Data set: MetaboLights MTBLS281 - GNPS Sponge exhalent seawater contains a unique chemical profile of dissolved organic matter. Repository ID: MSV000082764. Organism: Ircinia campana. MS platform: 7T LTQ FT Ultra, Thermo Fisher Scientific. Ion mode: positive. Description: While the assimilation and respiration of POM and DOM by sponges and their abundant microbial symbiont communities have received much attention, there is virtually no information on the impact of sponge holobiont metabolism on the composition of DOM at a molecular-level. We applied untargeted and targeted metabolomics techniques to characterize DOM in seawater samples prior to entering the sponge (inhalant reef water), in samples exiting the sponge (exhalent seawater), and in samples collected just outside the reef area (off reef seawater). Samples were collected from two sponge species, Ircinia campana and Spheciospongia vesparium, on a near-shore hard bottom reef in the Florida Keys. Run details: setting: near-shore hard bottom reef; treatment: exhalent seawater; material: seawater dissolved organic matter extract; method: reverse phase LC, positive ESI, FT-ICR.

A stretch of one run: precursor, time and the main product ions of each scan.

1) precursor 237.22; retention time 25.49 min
109.134,80 151.019,98 165.058,106 177.097,213
178.115,128 191.218,92 193.174,79 195.088,167
219.123,1000 220.203,170

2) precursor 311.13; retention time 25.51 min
142.875,1000 275.056,43 293.144,179

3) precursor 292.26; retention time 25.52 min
219.192,1000 232.976,53 246.244,64 249.143,41
264.091,133 274.040,354 275.257,71

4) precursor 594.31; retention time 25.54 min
311.207,346 409.137,155 419.251,157 495.171,134
509.916,154 534.666,151 537.208,172 548.425,169
576.098,627 576.838,1000

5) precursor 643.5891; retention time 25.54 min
272.289,241 311.244,287 355.328,285 395.129,238
442.278,235 523.607,366 562.211,374 575.473,340
599.165,300 625.203,1000

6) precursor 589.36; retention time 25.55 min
300.311,122 301.033,117 313.812,143 501.578,113
507.250,336 544.443,377 545.213,429 554.186,215
571.213,1000 572.187,283

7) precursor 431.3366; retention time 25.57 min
303.278,44 311.201,108 313.385,52 371.071,158
387.244,88 389.239,52 403.204,71 413.308,1000
414.071,54

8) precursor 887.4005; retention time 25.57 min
311.246,70 597.321,74 599.197,1000 640.846,55
759.727,41 772.384,43 851.232,175

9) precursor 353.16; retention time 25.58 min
294.285,130 296.250,110 307.029,141 309.039,128
311.300,143 317.181,114 325.235,137 334.225,202
335.129,1000 336.191,318

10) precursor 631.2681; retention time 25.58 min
311.163,192 315.261,47 343.062,1000 391.327,42
463.063,107 531.314,43 585.018,160 612.629,68
613.310,170 614.223,91

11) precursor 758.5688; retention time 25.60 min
358.060,950 420.320,630 473.067,699 523.366,1000
525.176,530 628.482,619 636.738,627 676.876,621
740.352,997 742.521,816

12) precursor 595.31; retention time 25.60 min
311.157,606 429.161,400 473.308,299 502.122,319
527.343,312 538.417,311 548.927,315 551.218,412
577.188,1000 577.889,624

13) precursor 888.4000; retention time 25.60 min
599.202,1000 600.226,59

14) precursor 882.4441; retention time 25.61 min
317.267,376 557.761,226 615.829,226 717.996,222
805.831,351 820.495,277 821.920,247 837.144,601
863.244,300 864.032,1000

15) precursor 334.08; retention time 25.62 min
271.095,135 272.126,237 287.008,159 288.191,228
289.104,264 290.269,165 305.167,351 306.113,228
315.151,471 316.133,1000

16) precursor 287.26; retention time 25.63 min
176.026,163 228.059,151 229.175,154 243.169,209
245.093,265 255.273,549 259.122,451 260.026,149
269.081,1000 270.051,367

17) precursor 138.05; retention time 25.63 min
68.973,338 82.087,132 93.915,139 95.089,87
95.951,804 97.000,393 102.990,122 110.063,493
119.994,1000 120.871,105

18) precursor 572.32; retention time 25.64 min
249.005,266 333.938,254 466.301,371 490.287,329
526.304,457 529.293,612 553.320,265 554.165,1000
555.265,386 563.106,309

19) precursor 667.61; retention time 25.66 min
465.056,260 509.240,292 535.521,201 539.818,182
599.151,1000 621.289,205 623.413,168 624.227,250
635.044,186 648.773,529

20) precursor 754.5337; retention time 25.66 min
331.160,58 390.162,79 459.248,60 571.154,102
571.752,247 695.355,1000 710.467,91 718.177,77
736.385,76 737.263,179

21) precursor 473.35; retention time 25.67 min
265.000,95 405.135,103 413.250,1000 429.276,285
431.302,959 437.232,92 454.014,115 455.318,388
456.356,166 473.350,371

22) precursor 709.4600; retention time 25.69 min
421.295,642 438.816,741 455.068,750 621.305,820
647.397,815 667.794,988 672.942,722 681.195,927
691.456,1000 694.129,879

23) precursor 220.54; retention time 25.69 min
163.201,180 176.104,291 177.088,206 178.149,522
179.152,242 192.186,245 193.163,199 202.100,979
203.103,1000 204.096,797

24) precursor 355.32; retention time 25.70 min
277.009,257 296.132,195 309.194,135 313.172,1000
314.191,940 319.140,116 331.124,198 331.981,341
337.095,425 338.205,266

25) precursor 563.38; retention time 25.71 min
238.937,247 387.222,263 388.136,261 505.366,677
519.295,429 527.268,288 534.777,424 536.353,365
545.244,421 546.258,1000

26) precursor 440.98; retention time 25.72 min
315.027,238 325.262,262 383.065,178 394.108,243
395.084,376 396.225,438 397.250,248 413.168,332
422.209,769 423.148,1000

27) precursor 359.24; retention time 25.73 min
278.155,244 287.113,143 299.082,136 301.040,138
313.129,163 315.116,149 316.192,154 340.205,242
341.158,1000 342.186,391

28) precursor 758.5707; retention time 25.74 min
460.010,873 461.329,564 471.290,1000 494.143,584
690.680,819 701.421,909 730.235,553 741.112,956
741.628,531 742.281,552

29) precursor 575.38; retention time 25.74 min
339.408,403 346.059,271 371.293,297 457.985,344
459.078,534 495.333,387 531.327,817 532.069,270
547.224,291 556.999,1000

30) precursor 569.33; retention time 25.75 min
316.345,175 375.152,170 433.002,288 479.283,169
483.020,190 501.161,177 525.253,267 526.492,332
533.446,170 551.300,1000
